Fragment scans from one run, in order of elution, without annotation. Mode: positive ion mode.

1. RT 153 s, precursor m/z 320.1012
99.043:76,195.105:61,207.113:66,248.195:61,249.114:95,269.085:69,283.157:61,292.056:71
303.133:66,318.156:100

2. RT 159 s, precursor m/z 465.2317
153.128:4,171.138:4,181.047:6,191.082:5,193.105:4,265.139:8,295.152:5,405.198:5
463.236:6,465.230:100

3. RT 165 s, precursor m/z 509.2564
151.040:8,265.140:2,267.157:100,268.161:11,451.256:3,506.137:2,509.255:32

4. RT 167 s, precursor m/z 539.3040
181.050:12,182.052:1,197.081:2,199.061:1,267.158:5,268.161:1,295.152:1,343.105:2
537.287:2,539.304:100

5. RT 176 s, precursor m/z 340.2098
80.055:16,87.043:12,89.060:91,102.067:24,124.079:16,133.085:100,146.091:8,155.099:23
177.112:31,221.138:9

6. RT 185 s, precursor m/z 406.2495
80.055:27,89.060:69,102.067:31,124.080:31,133.086:100,146.093:13,155.101:27,177.113:52
199.127:24,221.137:25

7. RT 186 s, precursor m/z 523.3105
125.060:4,153.055:9,154.062:4,181.050:100,182.053:5,185.081:23,199.061:6,325.091:5
343.101:13,523.308:79

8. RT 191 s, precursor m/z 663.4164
89.061:100,133.086:77,175.095:19,177.112:72,181.046:16,191.128:16,221.140:20,321.165:16
351.214:25,663.417:41

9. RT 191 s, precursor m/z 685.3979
178.111:1,181.049:1,184.070:1,265.143:1,294.206:1,343.112:1,367.202:1,682.440:1
683.380:4,685.397:100

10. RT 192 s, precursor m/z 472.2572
89.059:8,133.085:6,188.104:11,232.130:7,254.143:6,461.270:6,469.248:16,469.753:11
470.253:6,472.257:100

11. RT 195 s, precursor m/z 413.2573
89.059:100,102.069:29,133.086:94,134.090:20,155.099:47,177.113:67,199.126:15,411.204:24
411.230:19,411.264:16

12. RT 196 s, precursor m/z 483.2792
89.061:100,133.085:56,144.077:52,166.089:35,177.114:61,188.103:61,210.118:33,221.138:37
232.129:26,481.247:25

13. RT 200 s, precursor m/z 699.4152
140.047:2,155.069:1,181.050:10,184.070:2,199.059:3,343.099:1,351.181:1,499.163:1
697.394:2,699.414:100

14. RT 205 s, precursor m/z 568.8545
89.061:29,133.087:41,144.078:14,166.091:22,177.113:24,184.074:100,188.103:25,210.117:14
232.130:19,567.312:30

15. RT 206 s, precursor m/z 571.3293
89.060:33,133.086:30,144.077:6,166.091:16,177.113:18,184.074:100,188.103:14,265.166:6
568.315:15,569.330:15

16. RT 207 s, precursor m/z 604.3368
89.060:17,133.087:20,177.113:22,199.126:8,221.136:8,593.349:6,593.854:11,601.846:6
602.361:11,604.337:100

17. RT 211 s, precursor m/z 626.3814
89.060:16,124.079:6,133.085:20,177.112:18,184.074:6,221.140:10,541.009:8,622.031:8
623.031:100,624.033:19

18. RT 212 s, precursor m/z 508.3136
89.060:100,133.087:55,134.089:14,144.077:21,155.099:28,177.113:59,199.123:36,497.287:12
505.274:63,505.781:21

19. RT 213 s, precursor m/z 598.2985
89.058:3,125.000:5,133.086:3,177.112:3,184.073:100,185.077:8,595.362:45,596.329:12
596.370:13,598.300:65

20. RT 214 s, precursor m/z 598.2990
89.060:3,133.086:2,166.090:3,177.111:4,184.073:80,185.077:6,595.364:34,596.329:13
596.367:15,598.299:100

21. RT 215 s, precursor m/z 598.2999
103.038:6,125.000:6,133.085:8,184.073:100,185.078:4,221.134:4,595.235:4,595.362:60
596.367:20,598.298:81

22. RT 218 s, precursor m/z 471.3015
87.043:28,89.061:61,102.068:45,133.083:72,146.094:23,177.111:47,221.134:28,468.260:23
469.203:100,469.272:37

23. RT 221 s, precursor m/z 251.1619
81.071:6,123.050:6,172.089:6,173.131:6,188.134:4,233.156:10,234.154:5,235.135:5
245.121:8,251.164:100

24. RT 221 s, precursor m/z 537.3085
89.061:21,133.085:26,155.098:7,177.112:9,221.140:6,534.298:10,534.801:9,534.827:7
535.290:29,537.306:100

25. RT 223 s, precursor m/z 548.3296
89.060:100,133.087:92,144.078:53,166.088:25,177.112:82,181.048:35,188.103:46,544.802:28
545.297:37,546.262:35

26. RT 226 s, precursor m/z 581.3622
89.061:78,133.086:100,146.095:16,166.087:24,177.111:52,184.074:29,221.138:29,578.323:30
578.826:19,579.328:58

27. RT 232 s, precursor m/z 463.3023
89.059:78,133.087:71,165.090:36,175.105:29,177.113:86,243.155:36,427.261:29,445.237:38
461.211:65,461.264:100

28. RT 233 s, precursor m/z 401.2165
103.074:9,107.083:9,125.097:13,151.111:8,157.086:10,267.083:10,365.290:9,399.197:10
399.235:16,401.220:100

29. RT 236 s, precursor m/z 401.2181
111.081:8,125.095:14,157.087:7,213.117:13,227.129:16,229.127:7,383.200:9,399.219:14
399.298:7,401.221:100

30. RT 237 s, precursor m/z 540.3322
80.054:14,89.061:67,102.067:13,133.086:91,166.092:25,177.112:31,221.133:23,537.242:20
537.340:100,538.340:64

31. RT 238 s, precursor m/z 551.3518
89.061:61,102.068:21,117.093:34,124.081:24,133.085:89,155.099:23,177.112:60,548.292:20
549.259:39,549.305:100

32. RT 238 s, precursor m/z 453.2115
89.061:5,124.081:6,133.086:7,251.130:8,309.167:7,433.254:8,450.243:7,451.176:4
451.267:81,453.208:100

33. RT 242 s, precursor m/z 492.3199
89.061:51,102.067:26,133.087:100,177.113:42,191.133:26,227.128:30,335.175:31,489.247:41
489.281:40,489.789:32

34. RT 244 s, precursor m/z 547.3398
89.059:60,123.043:53,133.089:58,221.116:56,317.172:53,329.886:54,531.260:53,545.273:100
545.311:99,545.346:83

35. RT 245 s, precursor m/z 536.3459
89.061:70,133.084:42,177.114:19,207.054:18,209.109:18,393.229:18,437.250:18,533.311:100
533.824:17,534.311:51

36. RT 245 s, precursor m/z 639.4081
89.061:38,132.076:14,133.088:41,177.111:50,188.107:14,221.135:24,636.313:14,636.379:25
637.306:24,637.392:100

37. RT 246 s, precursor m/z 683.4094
89.059:51,133.085:78,166.094:48,177.115:31,188.107:27,250.162:33,680.329:34,680.383:35
680.910:48,681.402:100

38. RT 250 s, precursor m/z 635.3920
89.059:63,101.062:21,103.076:20,227.127:20,331.229:19,631.864:23,632.369:52,632.412:25
632.860:25,633.356:100

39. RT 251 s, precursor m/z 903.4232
227.056:5,245.073:5,263.079:7,301.094:15,455.225:9,471.191:100,472.194:23,473.194:6
901.531:7,903.428:7

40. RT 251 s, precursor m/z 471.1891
143.107:12,209.052:12,227.059:11,245.067:23,263.076:19,301.095:22,319.108:11,435.276:12
451.261:11,471.195:100

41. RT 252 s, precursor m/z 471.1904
89.059:20,209.116:18,227.058:21,245.070:58,263.079:36,319.108:28,451.266:19,468.279:18
469.271:22,471.192:100

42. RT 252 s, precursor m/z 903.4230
245.070:6,263.081:6,301.098:9,455.223:9,471.190:100,472.197:19,472.242:5,477.189:4
901.535:12,903.430:6

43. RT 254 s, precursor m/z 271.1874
83.085:12,95.087:7,99.076:8,123.081:10,166.057:8,189.089:10,221.064:8,253.023:8
258.112:9,271.189:100

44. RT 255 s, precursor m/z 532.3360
89.060:100,107.085:46,147.102:49,177.113:49,199.123:67,235.139:47,251.126:48,335.182:47
529.356:68,530.301:48

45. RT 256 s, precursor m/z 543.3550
89.059:45,115.075:19,133.085:55,173.111:25,177.111:24,527.274:17,540.809:28,541.258:100
541.298:56,541.646:20

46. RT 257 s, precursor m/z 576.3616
89.059:51,133.084:94,177.114:95,227.129:100,231.122:63,245.139:54,559.372:51,573.311:91
573.342:90,574.315:55

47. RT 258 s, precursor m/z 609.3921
89.058:38,115.076:28,133.087:100,213.145:24,221.134:21,305.184:35,589.306:21,606.348:71
607.304:40,607.357:77

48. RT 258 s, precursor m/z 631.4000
133.087:37,177.111:34,197.125:37,202.094:30,205.151:30,222.150:34,309.173:31,373.168:29
629.281:49,629.341:100

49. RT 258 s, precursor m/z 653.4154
115.075:35,133.085:40,155.102:36,173.117:61,249.175:48,318.186:35,351.194:60,405.222:36
650.364:49,651.365:100

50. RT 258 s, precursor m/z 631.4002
89.060:72,133.090:39,147.107:36,151.075:36,177.112:65,319.157:35,421.263:44,628.309:63
629.300:64,629.361:100

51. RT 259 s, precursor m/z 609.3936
173.113:39,177.122:28,191.128:33,199.134:28,245.139:30,263.128:33,598.874:37,606.357:72
607.337:100,607.375:75

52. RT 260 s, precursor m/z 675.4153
89.061:80,143.107:55,227.125:41,278.100:44,404.989:41,581.306:46,672.390:52,673.310:52
673.359:100,673.885:52

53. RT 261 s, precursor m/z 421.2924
123.039:21,191.147:12,207.049:15,231.122:17,235.133:16,361.236:12,403.273:15,419.240:99
419.275:84,421.288:100

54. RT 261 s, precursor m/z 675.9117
89.057:58,97.070:39,101.059:69,115.076:73,133.087:41,263.139:50,351.210:68,673.407:45
674.371:40,675.904:100

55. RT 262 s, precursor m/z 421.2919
153.093:11,164.069:8,275.081:11,363.219:8,367.195:9,403.284:16,419.170:13,419.240:100
419.270:60,421.291:98

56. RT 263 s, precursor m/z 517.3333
89.061:96,102.067:100,127.075:84,133.087:64,220.133:54,233.153:49,481.271:54,515.235:57
515.269:75,515.307:86

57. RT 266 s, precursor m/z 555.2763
89.060:26,125.096:12,133.083:23,177.114:23,184.078:12,381.191:12,552.331:14,553.295:24
553.334:27,555.274:100

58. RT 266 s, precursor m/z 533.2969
89.060:56,213.110:57,227.125:61,355.214:53,387.199:96,401.222:90,497.278:61,515.290:98
531.254:76,531.299:100

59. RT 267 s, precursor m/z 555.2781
133.087:41,165.132:17,183.099:26,184.073:17,232.132:16,535.324:20,552.317:17,553.244:38
553.323:26,555.276:100

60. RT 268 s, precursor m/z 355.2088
107.082:17,167.106:100,168.108:18,171.098:8,189.111:14,189.163:7,337.204:13,353.197:15
353.234:33,355.208:11

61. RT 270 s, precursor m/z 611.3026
87.045:11,133.085:26,175.129:11,426.236:9,437.214:10,608.297:15,608.342:27,609.324:30
609.360:29,611.303:100

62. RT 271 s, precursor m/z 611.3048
115.076:11,173.101:8,225.079:6,285.139:7,327.186:6,437.202:8,593.323:8,608.336:8
609.323:33,611.305:100

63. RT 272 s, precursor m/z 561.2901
89.058:47,133.087:55,189.110:52,213.109:100,227.126:57,387.207:59,401.221:60,525.262:53
559.287:44,559.324:79

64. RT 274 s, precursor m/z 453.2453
107.087:6,151.076:7,189.084:6,213.140:8,227.126:11,235.139:9,335.214:6,450.930:11
451.262:48,453.247:100

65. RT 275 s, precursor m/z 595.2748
125.093:13,133.085:24,199.094:15,227.132:12,407.186:12,409.182:12,451.232:12,592.340:12
593.329:42,595.274:100

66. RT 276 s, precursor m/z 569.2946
89.062:6,117.092:6,177.112:6,381.189:11,395.208:6,566.373:12,567.306:16,567.381:7
567.476:5,569.296:100

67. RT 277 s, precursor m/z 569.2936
89.061:5,133.084:7,227.131:4,381.188:4,409.185:4,553.328:4,566.376:4,567.313:12
567.372:4,569.294:100

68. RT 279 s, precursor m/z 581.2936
89.061:15,115.077:15,133.085:22,177.115:14,227.127:15,407.209:15,463.276:13,578.335:22
579.351:100,581.295:98

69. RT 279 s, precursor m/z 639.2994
89.061:8,131.071:8,227.127:9,437.216:13,451.192:11,451.235:9,636.375:9,637.321:23
637.368:26,639.296:100

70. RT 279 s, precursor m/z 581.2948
89.060:13,133.085:12,177.116:14,305.166:10,463.247:13,521.307:11,578.342:27,579.280:14
579.350:70,581.296:100

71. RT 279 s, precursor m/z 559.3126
89.061:56,125.095:46,133.088:86,173.112:44,243.117:52,369.226:50,541.293:55,557.263:45
557.323:78,559.306:100

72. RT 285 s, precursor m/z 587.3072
133.087:55,157.082:31,213.115:33,227.127:100,399.199:51,413.211:46,569.293:84,570.303:44
584.329:27,585.349:29

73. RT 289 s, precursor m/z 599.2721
89.060:33,117.090:18,125.094:16,133.087:50,173.119:16,227.127:36,596.315:100,597.317:66
597.356:28,599.272:56

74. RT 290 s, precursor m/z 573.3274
89.062:25,125.095:30,227.126:57,369.226:23,385.227:31,413.217:45,555.313:100,556.320:21
571.307:29,571.346:25

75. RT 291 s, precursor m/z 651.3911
89.060:23,102.067:10,131.072:11,133.088:15,227.125:10,411.181:10,648.057:24,648.369:17
649.360:42,651.386:100

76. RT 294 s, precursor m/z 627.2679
133.089:15,227.128:25,245.068:21,263.080:19,439.168:29,623.698:15,624.033:59,624.308:28
625.321:42,627.267:100

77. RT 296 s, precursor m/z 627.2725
89.059:19,133.086:23,173.115:9,177.115:10,227.128:10,623.304:16,624.032:31,624.306:100
625.320:35,627.273:48

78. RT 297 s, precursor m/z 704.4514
89.059:66,99.083:38,133.087:100,177.112:39,180.104:26,184.077:33,653.396:25,701.406:34
702.414:30,702.439:34

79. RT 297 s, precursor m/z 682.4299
87.045:30,89.058:68,133.085:53,173.119:43,177.115:45,679.342:52,679.407:50,679.464:100
680.340:53,680.454:59

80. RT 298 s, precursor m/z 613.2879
89.061:27,115.077:13,133.087:29,227.127:14,245.067:22,263.079:19,425.184:30,455.222:14
611.309:62,613.290:100

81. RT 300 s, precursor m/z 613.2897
89.060:41,133.088:29,177.112:32,227.059:20,227.129:28,425.188:53,426.186:31,453.167:19
611.309:75,613.293:100

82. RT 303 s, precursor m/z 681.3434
87.043:12,89.060:34,124.080:11,133.085:41,173.113:11,177.115:16,473.268:11,679.368:22
679.456:35,681.347:100

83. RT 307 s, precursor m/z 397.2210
157.084:10,171.107:10,181.093:12,296.277:10,324.279:11,338.278:11,390.712:12,391.259:12
395.367:19,397.220:100

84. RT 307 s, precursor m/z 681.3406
89.059:30,133.088:16,173.116:17,177.111:26,209.125:12,493.235:12,665.406:12,679.359:34
679.455:85,681.348:100

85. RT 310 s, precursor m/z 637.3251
89.060:65,101.059:18,102.069:19,115.073:16,133.087:52,158.093:16,227.128:20,635.354:40
635.424:60,637.316:100

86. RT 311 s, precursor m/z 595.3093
89.060:15,102.067:8,133.085:13,177.112:12,191.127:11,235.152:8,407.203:10,592.311:11
593.329:27,595.306:100

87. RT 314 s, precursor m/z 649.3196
89.059:12,133.087:16,134.090:7,155.098:6,177.113:7,188.104:5,227.124:5,647.388:21
647.724:11,649.322:100

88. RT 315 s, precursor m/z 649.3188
89.061:20,115.074:10,133.087:22,177.111:12,461.212:20,475.233:11,647.340:15,647.388:30
647.724:19,649.320:100

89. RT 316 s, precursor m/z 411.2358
123.081:4,161.132:3,194.079:3,372.350:3,380.195:3,391.275:4,395.263:4,409.214:3
409.252:6,411.235:100

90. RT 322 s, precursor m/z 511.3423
93.068:8,177.119:8,184.073:9,201.155:7,247.087:9,319.663:7,383.214:7,448.210:6
509.311:12,511.341:100

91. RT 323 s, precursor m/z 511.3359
102.070:7,223.129:7,242.104:5,253.171:6,371.220:6,425.228:9,509.268:12,509.319:17
509.358:10,511.337:100

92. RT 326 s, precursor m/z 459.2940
97.104:3,282.284:6,283.167:3,361.147:3,366.195:4,443.322:3,444.372:4,457.255:8
457.323:7,459.292:100

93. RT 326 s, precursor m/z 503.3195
181.085:6,189.122:6,225.098:30,350.318:82,351.319:20,373.187:6,501.250:9,501.285:13
501.342:18,503.321:100

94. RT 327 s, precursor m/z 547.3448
127.111:5,131.087:4,188.098:4,190.091:5,227.124:4,259.159:4,544.321:7,545.327:15
545.360:15,547.346:100

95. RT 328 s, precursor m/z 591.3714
177.113:9,183.118:6,265.170:6,333.208:8,401.225:8,410.329:9,553.358:7,589.327:20
589.403:15,591.371:100

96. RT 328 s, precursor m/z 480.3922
199.169:17,200.101:13,201.111:5,231.138:4,240.272:12,350.316:44,351.322:6,477.276:6
478.407:24,480.390:100

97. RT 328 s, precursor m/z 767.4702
133.087:9,239.139:6,279.186:7,327.192:5,683.381:5,749.429:6,764.407:5,764.556:8
765.427:31,767.471:100

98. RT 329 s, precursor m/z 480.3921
199.169:15,200.100:11,200.170:7,281.294:21,350.319:54,351.319:22,405.163:7,478.330:5
478.411:29,480.392:100

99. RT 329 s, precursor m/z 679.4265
89.061:12,158.093:7,263.239:7,350.192:8,367.247:7,676.356:8,677.347:15,677.383:16
677.443:11,679.424:100

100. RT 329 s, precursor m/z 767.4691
133.087:12,177.102:6,227.127:6,298.200:5,495.259:6,579.351:5,621.372:6,764.415:8
765.434:29,767.469:100

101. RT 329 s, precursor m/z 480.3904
199.165:7,200.102:15,240.271:13,281.294:22,282.298:10,350.319:83,351.322:11,368.332:7
478.409:35,480.393:100

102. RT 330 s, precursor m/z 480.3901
199.169:5,200.103:10,240.267:7,241.272:4,281.300:7,350.318:38,477.277:6,478.291:5
478.405:25,480.391:100

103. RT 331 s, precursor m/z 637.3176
89.058:36,115.075:28,133.085:47,361.213:20,633.351:23,634.356:31,634.438:24,635.340:84
635.399:100,637.327:56

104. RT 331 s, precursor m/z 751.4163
89.061:18,115.074:16,171.101:16,173.121:18,184.073:20,335.216:16,747.445:16,749.405:30
749.451:19,751.425:100

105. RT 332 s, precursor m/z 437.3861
81.072:2,157.097:27,158.102:2,221.137:2,281.295:2,435.241:4,435.276:4,435.320:16
435.372:17,437.385:100

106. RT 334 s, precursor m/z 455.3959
133.090:6,157.099:18,174.122:16,282.281:43,283.287:16,439.315:7,453.247:6,453.295:7
453.378:6,455.398:100

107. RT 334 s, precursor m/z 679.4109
87.064:7,131.083:5,133.087:21,177.110:11,184.074:10,491.308:12,676.407:9,677.355:19
677.430:12,679.421:100

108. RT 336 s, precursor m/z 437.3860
139.086:4,157.098:21,240.269:3,325.319:4,325.353:2,435.219:2,435.276:3,435.316:5
435.364:5,437.386:100

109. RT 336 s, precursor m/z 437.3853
113.073:2,139.085:2,157.097:21,158.101:2,200.141:2,325.324:7,435.276:3,435.316:6
435.372:9,437.384:100

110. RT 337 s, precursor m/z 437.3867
157.096:19,158.101:2,325.320:7,326.327:3,351.344:1,434.381:2,435.265:2,435.315:3
435.370:5,437.385:100

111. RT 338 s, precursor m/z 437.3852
139.090:2,157.098:21,158.101:4,200.142:2,325.325:5,326.328:2,435.274:3,435.324:5
435.370:7,437.387:100

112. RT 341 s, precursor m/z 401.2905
151.113:4,257.203:4,267.165:3,281.241:4,282.280:56,283.277:12,340.280:4,399.315:6
399.355:7,401.288:100

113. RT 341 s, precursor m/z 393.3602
127.079:7,133.089:9,181.157:6,263.080:10,281.296:24,328.152:7,391.249:7,391.314:7
391.342:11,393.360:100

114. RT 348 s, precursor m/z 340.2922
113.068:11,130.093:22,149.052:5,155.100:6,221.121:5,227.043:5,282.279:100,324.300:8
326.303:21,338.266:12

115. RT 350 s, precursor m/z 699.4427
133.083:17,191.139:15,221.136:17,223.140:15,371.167:30,509.363:14,678.391:13,696.430:35
697.406:66,699.445:100

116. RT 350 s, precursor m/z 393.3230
81.076:5,113.073:5,166.090:5,195.096:5,208.129:6,210.140:6,245.068:7,390.913:5
391.233:7,393.321:100

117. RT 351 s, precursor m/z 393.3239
95.083:2,131.082:2,169.017:2,172.074:2,196.103:2,282.279:2,306.283:2,349.295:5
351.305:2,393.324:100

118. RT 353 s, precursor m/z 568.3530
133.085:9,282.284:8,307.266:40,523.398:13,565.298:25,565.364:10,565.840:13,566.303:12
566.371:14,568.351:100
